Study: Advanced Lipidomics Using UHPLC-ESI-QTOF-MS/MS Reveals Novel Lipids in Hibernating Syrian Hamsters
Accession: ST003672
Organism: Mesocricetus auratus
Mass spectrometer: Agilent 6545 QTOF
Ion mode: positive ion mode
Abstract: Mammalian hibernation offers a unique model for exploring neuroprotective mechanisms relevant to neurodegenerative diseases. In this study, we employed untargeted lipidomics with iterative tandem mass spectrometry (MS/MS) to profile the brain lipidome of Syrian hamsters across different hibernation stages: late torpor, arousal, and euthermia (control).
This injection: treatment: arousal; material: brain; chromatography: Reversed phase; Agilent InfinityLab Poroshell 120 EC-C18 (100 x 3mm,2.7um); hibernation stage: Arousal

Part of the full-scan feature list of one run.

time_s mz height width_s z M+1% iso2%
895 481.024 5.5e2 16 - - -
896 110.084 1.1e3 168 - - -
897 823.784 9.0e2 7 - - -
897 550.628 6.3e2 65 - - -
898 444.308 8.7e2 217 - - -
898 183.186 6.0e2 23 - - -
898 120.984 5.9e2 33 - - -
898 1034.987 5.2e2 11 - - -
899 421.004 2.0e3 336 - - -
899 151.122 6.5e2 44 - - -
899 673.529 6.0e2 58 - - -
899 361.223 5.3e2 41 - - -
900 452.993 1.1e3 51 - - -
900 985.891 8.0e2 7 - - -
900 214.982 6.0e2 36 - - -
901 433.284 1.0e3 334 - - -
901 992.964 7.2e2 10 1 88 -
902 226.989 1.3e3 61 - - -
902 948.942 1.1e3 9 1 73 -
902 454.373 6.2e2 96 - - -
902 273.184 5.8e2 22 - - -
903 392.990 1.0e3 179 - - -
903 165.138 5.5e2 17 - - -
903 334.224 5.2e2 18 - - -
904 578.987 1.2e3 325 - - -
904 409.003 8.0e2 40 - - -
904 823.749 7.1e2 119 - - -
904 571.429 6.2e2 7 - - -
904 440.357 6.1e2 6 - - -
905 190.125 1.1e3 36 - - -
905 477.030 7.7e2 39 - - -
905 457.289 6.7e2 133 - - -
906 284.331 4.0e3 426 - - -
906 790.587 7.2e2 173 - - -
906 180.174 5.4e2 12 - - -
907 241.040 3.0e3 345 - - -
907 198.993 1.4e3 330 - - -
907 528.438 6.3e2 9 - - -
907 525.015 6.1e2 72 - - -
907 284.178 5.6e2 10 - - -
